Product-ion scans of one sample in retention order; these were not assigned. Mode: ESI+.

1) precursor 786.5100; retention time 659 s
Large: 184.0728
Medium: 107.9662 311.2942 700.9183
Small: 132.8913 202.0276 281.8442 284.7878 313.2846 347.8918 470.8449 481.3546 486.2584 579.9157

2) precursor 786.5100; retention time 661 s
Large: 568.2986 701.0668 768.6866 769.7443
Medium: 184.0298 350.2501 445.3239 702.1009 704.8853 710.6761 726.6360 728.5921 742.3293 751.5513 777.5447
Small: 366.0418 371.2428 467.4079 486.3781 515.1380 723.6788 730.5081

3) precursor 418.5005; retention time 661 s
Large: 358.4441
Medium: 357.4385 376.4546
Small: 120.0805 180.1015 375.4480 377.4577

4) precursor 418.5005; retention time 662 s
Large: 358.4441
Medium: 401.2733
Small: 120.0027 180.0229 331.2062 341.3644 355.2462 360.4173 373.2910 375.4366 377.4595 383.1862 386.3435 400.2995

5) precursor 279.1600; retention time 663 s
Large: 204.9986 261.1553
Medium: 149.0186 166.9705 219.1341 233.2204 243.1984
Small: 109.0975 123.1070 137.1476 151.1268 169.0769 173.0698 177.1725 179.1299 181.1358 191.0164 195.1669 209.0859 221.2174 223.2232 251.0033

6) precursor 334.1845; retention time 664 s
Large: 317.1385
Medium: 97.0128 99.0500 100.9726 109.0051 111.0477 112.9692 115.0314 123.0853 131.0083 149.1139 166.9837 169.0155 171.0250 257.1790 299.1295 316.1247
Small: 139.0911 141.0103 155.1293 157.0223 315.2125

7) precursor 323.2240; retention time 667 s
Large: 305.1250
Medium: 122.9516 168.1024 179.0850 209.0923 223.1397 235.0560 263.0503 265.1327 277.2013 287.1815
Small: 169.0694 182.1531 185.0242 195.1914 249.0738 259.1968 279.1382 280.9503 295.3159 304.2202 306.0073

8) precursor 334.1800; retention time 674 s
Large: 317.1880
Medium: 97.0005 99.0416 101.0565 109.0641 111.0055 112.9525 115.0399 123.0045 149.0222 157.1731 167.0753 169.0777 171.0354 299.1973 316.1288
Small: 130.9968 141.1532 155.0525 257.1451 271.1975 274.1829

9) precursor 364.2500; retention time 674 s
Large: 97.0637 99.0434 114.0903 137.0808 203.0528 346.1969
Medium: 100.8734 113.0593 115.0745 123.0806 136.8950 139.0739 222.0998 232.0824

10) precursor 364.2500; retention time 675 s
Large: 323.2513 346.3382 347.1730
Medium: 99.1148 115.0402 123.0560 251.1683 277.1213 301.1768 304.3184 305.1261 319.1854 329.1739 345.2847
Small: 101.1246 141.1342 155.1031 265.2202 293.0715 306.0871 328.3842 341.0050

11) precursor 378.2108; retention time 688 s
Large: 95.0845 97.0640 99.0430 111.1167 113.0583 114.0663 123.0806 272.1267 359.3646
Medium: 97.1010 148.8596 151.0747 158.1351 231.1215 236.0337 238.0530 306.3297 311.3075

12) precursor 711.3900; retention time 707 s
Large: 653.2806
Medium: 651.2057 693.5879
Small: 375.3320 457.3129 458.2090 479.2551 537.1774 553.5416 581.2947 609.3620 613.3862 623.4134 625.8192 626.6324 637.3326 652.3655 667.4426 675.5129 692.6979 694.6127 702.9890

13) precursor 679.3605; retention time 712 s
Large: 621.3045
Medium: 619.3923 661.5955 662.5927
Small: 262.1840 491.2871 500.5614 511.7068 518.6518 531.4364 549.3628 563.4916 565.2546 594.3661 605.4312 617.1576 623.2757 633.2762 635.4792 654.0314 660.9399 663.5069

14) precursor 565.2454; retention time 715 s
Large: 509.1870
Medium: 271.1813 335.1676
Small: 159.0708 215.1109 223.0172 241.1729 243.1533 279.0978 377.0964 453.1254 565.2480

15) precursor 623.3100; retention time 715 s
Large: 623.3153
Medium: 434.1561 435.1587
Small: 147.1166 148.1200 189.1636 239.0457 244.9966 246.0004 280.1161 295.1089 296.1129 321.0294 322.0321 377.0909 378.0935 379.0960 433.1530 510.1917 511.1873 567.2540

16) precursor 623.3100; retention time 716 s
Large: 433.1508 434.1391 435.1506 567.2518
Medium: 378.0958 510.2187 511.1783 566.2596
Small: 239.0053 271.1884 272.1598 279.1162 280.1294 295.1480 296.1140 320.9927 351.1712 352.1429 377.1552 454.1200 455.1902 509.2335

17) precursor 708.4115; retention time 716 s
Large: 621.3878
Medium: 580.2879 620.3264
Small: 199.0477 295.2596 534.9025 563.4437 576.4845 587.8764 589.4869 594.4440 622.5505 635.7684 645.2652 647.6453 648.4576 650.2557 651.9430 664.5068 689.7335 690.5592 691.4247

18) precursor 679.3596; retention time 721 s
Large: 605.5830 661.6969 662.5092
Medium: 282.9712 465.2858 479.2963 481.2997 489.2047 493.1764 521.3329 544.4467 549.4670 585.4037 619.4744 620.2311 621.1063
Small: 248.1909 419.1920 421.2148 505.5081 565.1339 647.6313

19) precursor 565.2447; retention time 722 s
Large: 509.2109
Medium: 271.3156 335.1772
Small: 159.0781 215.1938 241.1882 243.1328 279.1458 377.1043 453.1631

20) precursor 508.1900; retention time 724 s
Large: 459.0967
Medium: 237.0358 453.0938
Small: 311.1008 490.2007

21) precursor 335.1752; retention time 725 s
Large: 243.1588 279.1339
Medium: 215.1155 223.0148 271.2032 277.1391 317.1778
Small: 123.0627 159.1265 193.0297 205.0585 213.1913 221.0670 231.1961 249.0887 261.1640 275.2110 281.1313 293.2444 299.3737 305.2728 318.1750

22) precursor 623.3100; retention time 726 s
Large: 623.3151
Medium: 434.1559 435.1585
Small: 147.1162 148.1204 244.9970 296.1126 297.1134 377.0895 378.0947 379.0980 433.1524 511.1905 567.2515

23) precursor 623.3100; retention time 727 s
Large: 567.3221
Medium: 510.2476 511.2411 566.4551
Small: 215.1195 216.1301 241.2072 242.2140 243.2674 271.2018 272.2116 273.2195 280.1599 335.2170 336.2216 337.2080 433.2282 434.2187 435.2214 455.1533 509.2531 565.4158

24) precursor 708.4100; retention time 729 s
Large: 437.2502 691.4781
Medium: 263.2938 550.4299 575.6981 576.6174 602.7593 619.7569 621.3799 622.4630 623.3535 624.0848 648.3469 649.2595 650.6176 651.3005 663.6292 664.5939 673.5446 689.9468 690.6340 693.2348

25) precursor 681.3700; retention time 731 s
Large: 262.2317 500.4893
Medium: 263.2155 501.4938 518.4615 519.4785 551.3519 593.4175 599.2766 607.0184 621.3392 622.4062 623.3610 645.3004 663.2739 664.2043 673.1563
Small: 463.2628 491.4862 546.7625 597.1876 637.0808

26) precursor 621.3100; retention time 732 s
Large: 565.2512
Medium: 271.1618 335.1512 509.1931
Small: 158.9888 215.1190 222.9940 241.1450 243.1457 279.0723 377.1441 433.1553 453.1612

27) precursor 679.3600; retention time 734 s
Large: 661.4908 662.4347
Medium: 549.3268 594.1974 619.3200 620.4941 621.3560 660.7975
Small: 195.1020 449.3629 479.3506 489.3271 491.4602 533.3904 535.4055 551.0904 581.2395 591.5121 605.3780 633.5597 643.3835 659.0990

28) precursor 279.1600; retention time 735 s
Large: 205.0707 261.1898
Medium: 123.0526 137.1569 149.0167 167.0264 209.1704 219.1397 223.2186 243.2323
Small: 109.0996 121.0857 133.1202 151.1194 165.1751 177.1321 179.1636 181.0196 191.1425 195.1673 233.1682 237.1542

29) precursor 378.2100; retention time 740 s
Large: 97.0346 113.0618 155.1896 318.1608 342.2751 361.3186
Medium: 98.9647 101.1192 111.1117 115.1055 123.1643 131.0731 141.0307 153.0458 157.1225 171.0824 248.1979 251.2993 293.0377 319.0809 334.3169 343.3574

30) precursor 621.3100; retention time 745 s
Large: 565.2366
Medium: 271.1152 335.1198 509.1692
Small: 159.0724 213.1060 215.0455 222.8990 241.1469 243.1193 279.0794 377.1276 433.1378 453.1070 603.1921

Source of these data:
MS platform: LTQ Velos ETD
Run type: pooled QC
Method: LC-MS/MS lipidomics, positive mode
Data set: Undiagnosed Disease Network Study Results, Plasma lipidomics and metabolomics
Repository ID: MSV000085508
